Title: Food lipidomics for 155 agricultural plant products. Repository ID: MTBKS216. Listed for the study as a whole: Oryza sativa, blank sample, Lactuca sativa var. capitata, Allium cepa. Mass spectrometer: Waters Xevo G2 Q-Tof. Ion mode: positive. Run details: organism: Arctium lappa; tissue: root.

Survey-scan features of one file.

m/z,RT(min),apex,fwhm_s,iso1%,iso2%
149.022,0.74,3.5e2,4,-,-
294.217,0.75,3.0e2,3,-,-
369.265,0.75,2.8e2,3,-,-
207.165,0.75,6.9e2,3,-,-
227.065,0.75,4.6e2,4,-,-
270.206,0.75,3.0e2,3,-,-
147.931,0.77,9.0e2,5,-,-
182.984,0.77,3.3e2,2,-,-
295.225,0.77,3.6e2,2,-,-
244.263,0.77,2.9e2,2,-,-
149.027,0.77,2.7e2,2,-,-
146.981,0.78,5.8e2,5,-,-
188.962,0.78,4.1e2,2,-,-
197.004,0.78,4.8e2,2,-,-
275.201,0.79,4.0e2,7,-,-
227.068,0.80,6.5e2,6,-,-
170.127,0.80,5.3e2,3,-,-
171.150,0.81,4.3e2,6,-,-
135.119,0.81,2.7e2,2,-,-
196.997,0.81,4.3e2,3,-,-
270.208,0.81,2.8e2,2,-,-
149.932,0.82,6.6e2,4,-,-
270.204,0.82,4.2e2,2,-,-
291.197,0.83,4.4e2,1,-,-
207.163,0.83,2.9e2,2,-,-
118.085,0.83,3.2e2,7,-,-
288.297,0.84,5.7e2,3,-,-
190.961,0.84,6.6e2,2,-,-
149.024,0.84,2.7e2,2,-,-
171.154,0.85,3.9e2,2,-,-
311.225,0.85,3.4e2,2,-,-
294.217,0.86,7.5e2,1,-,-
349.241,0.86,6.7e2,2,-,-
188.959,0.86,6.3e2,6,-,-
275.194,0.86,4.1e2,2,-,-
191.178,0.86,3.0e2,2,-,-
170.132,0.87,5.0e2,4,-,-
209.193,0.87,7.4e2,2,-,-
295.224,0.87,4.4e2,3,-,-
153.127,0.87,6.3e2,3,-,-
191.181,0.88,4.0e2,2,-,-
155.975,0.88,3.3e2,3,-,-
209.190,0.88,5.7e2,2,-,-
279.092,0.88,4.1e2,2,-,-
188.956,0.89,8.4e2,4,-,-
135.115,0.89,5.3e2,5,-,-
170.128,0.89,4.2e2,3,-,-
209.193,0.90,6.3e2,2,-,-
118.088,0.90,2.9e2,3,-,-
199.172,0.90,2.8e2,2,-,-
170.133,0.91,3.5e2,2,-,-
275.204,0.91,4.6e2,2,-,-
277.220,0.93,4.5e2,3,-,-
190.955,0.94,7.3e2,1,-,-
209.190,0.94,4.6e2,2,-,-
296.231,0.94,4.5e2,2,-,-
197.000,0.95,4.7e2,3,-,-
392.294,0.96,3.6e2,2,-,-
294.205,0.96,4.3e2,2,-,-
147.923,0.97,4.3e2,2,-,-
170.127,0.97,6.1e2,3,-,-
197.002,0.98,5.0e2,2,-,-
139.043,0.98,4.5e2,4,-,-
188.959,0.98,7.1e2,10,-,-
146.981,0.98,4.2e2,4,-,-
221.125,0.99,2.9e2,2,-,-
149.929,0.99,6.2e2,2,-,-
118.087,0.99,4.9e2,2,-,-
182.983,0.99,3.0e2,3,-,-
295.226,1.00,9.2e2,5,30,-
197.000,1.01,6.2e2,2,-,-
170.130,1.01,4.3e2,3,-,-
118.090,1.01,3.1e2,4,-,-
190.960,1.01,7.6e2,3,-,-
147.933,1.02,7.5e2,6,-,-
452.325,1.03,8.0e2,1,-,-
149.932,1.04,7.6e2,20,-,-
171.149,1.04,4.1e2,2,-,-
182.987,1.04,2.7e2,1,-,-
294.212,1.04,5.2e2,2,-,-
349.239,1.04,2.7e2,6,-,-
147.928,1.06,4.1e2,3,-,-
295.223,1.06,5.2e2,2,-,-
170.127,1.06,4.0e2,2,-,-
293.212,1.07,4.8e2,2,-,-
277.215,1.10,3.3e2,2,-,-
149.025,1.12,5.6e2,2,-,-
170.132,1.12,5.4e2,2,-,-
155.975,1.12,3.3e2,2,-,-
219.177,1.13,4.3e2,2,-,-
293.212,1.14,6.4e2,3,-,-
182.982,1.14,2.9e2,2,-,-
188.956,1.15,5.5e2,2,-,-
182.987,1.15,3.3e2,6,-,-
351.251,1.15,2.8e2,2,-,-
199.175,1.16,3.2e2,4,-,-
144.983,1.17,8.4e2,6,-,-
197.005,1.18,6.2e2,2,-,-
316.329,1.18,4.8e2,2,-,-
149.024,1.20,3.3e2,2,-,-
